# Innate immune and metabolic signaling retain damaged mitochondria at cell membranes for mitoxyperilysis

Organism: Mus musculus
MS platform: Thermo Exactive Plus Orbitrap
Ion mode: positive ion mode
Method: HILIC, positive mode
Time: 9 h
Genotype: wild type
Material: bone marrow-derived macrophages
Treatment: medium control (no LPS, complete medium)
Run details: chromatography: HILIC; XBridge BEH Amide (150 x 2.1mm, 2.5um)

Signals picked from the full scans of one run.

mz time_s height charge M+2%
360.9758 872 3.3e6 - -
356.9817 872 2.1e6 - -
731.9974 872 1.6e6 - -
362.9729 872 1.4e6 - -
737.9886 872 9.0e5 - -
197.9727 872 7.6e5 - -
199.9697 872 7.3e5 - -
413.9790 872 6.4e5 - -
96.9218 872 6.2e5 - -
739.9856 872 4.3e5 - -
364.9700 872 3.4e5 - -
415.9762 872 3.0e5 - -
464.9853 872 2.9e5 - -
305.9755 872 2.9e5 - -
379.9081 875 2.3e6 - -
377.9110 875 1.1e6 - -
383.9024 875 8.1e5 - -
91.9663 875 6.1e5 - -
218.9019 875 4.2e5 - -
220.8989 875 3.9e5 - -
320.7158 875 2.6e5 - -
385.8995 875 2.5e5 - -
400.8374 877 1.3e6 - -
402.8347 877 1.1e6 - -
266.7524 877 8.9e5 - -
434.9085 877 3.5e5 - -
432.9114 877 3.3e5 - -
79.9897 877 2.2e5 - -
410.6224 880 2.6e6 - -
484.5552 880 2.3e6 - -
486.5526 880 2.3e6 - -
796.7818 880 2.2e6 - -
775.8523 880 2.1e6 - -
340.6845 880 2.1e6 - -
412.6197 880 2.1e6 - -
798.7790 880 2.0e6 - -
777.8494 880 1.9e6 - -
773.8551 880 1.8e6 - -
817.7116 880 1.8e6 - -
794.7847 880 1.7e6 - -
819.7088 880 1.6e6 - -
815.7145 880 1.4e6 - -
560.4846 880 1.3e6 - -
800.7761 880 1.3e6 - -
488.5499 880 1.3e6 - -
838.6395 880 1.2e6 - -
408.6251 880 1.2e6 - -
840.6369 880 1.1e6 - -
779.8465 880 1.1e6 - -
821.7058 880 1.1e6 - -
562.4818 880 1.0e6 - -
558.4871 880 1.0e6 - -
414.6171 880 9.6e5 - -
836.6424 880 8.9e5 - -
792.7875 880 8.1e5 - -
771.8580 880 8.0e5 - -
482.5580 880 8.0e5 - -
842.6339 880 7.8e5 - -
859.5696 880 7.3e5 - -
861.5664 880 7.2e5 - -
190.8232 880 7.1e5 - -
634.4166 880 6.7e5 - -
813.7173 880 6.0e5 - -
404.8318 880 6.0e5 - -
802.7733 880 5.7e5 - -
423.7640 880 5.7e5 - -
398.8402 880 5.6e5 - -
781.8438 880 5.5e5 - -
636.4140 880 5.4e5 - -
421.7669 880 5.4e5 - -
490.5473 880 5.3e5 - -
710.3458 880 4.9e5 - -
632.4194 880 4.8e5 - -
564.4794 880 4.8e5 - -
863.5639 880 4.7e5 - -
708.3485 880 4.6e5 - -
342.6820 880 4.0e5 - -
878.5018 880 3.8e5 - -
556.4900 880 3.6e5 - -
638.4113 880 3.6e5 - -
712.3433 880 3.4e5 - -
508.8413 880 3.3e5 - -
784.2782 880 3.0e5 - -
706.3514 880 2.9e5 - -
118.8889 880 2.7e5 - -
561.8439 880 2.6e5 - -
506.8440 880 2.5e5 - -
453.8410 880 2.5e5 - -
241.8281 880 2.4e5 - -
510.8388 880 2.2e5 - -
441.1877 880 2.2e5 - -
106.0862 882 2.5e6 - -
381.9052 882 2.1e6 - -
754.9226 882 1.9e6 - -
756.9198 882 1.7e6 - -
752.9255 882 1.6e6 - -
758.9169 882 1.1e6 - -
760.9140 882 4.4e5 - -
487.9118 882 3.3e5 - -
485.9149 882 3.0e5 - -
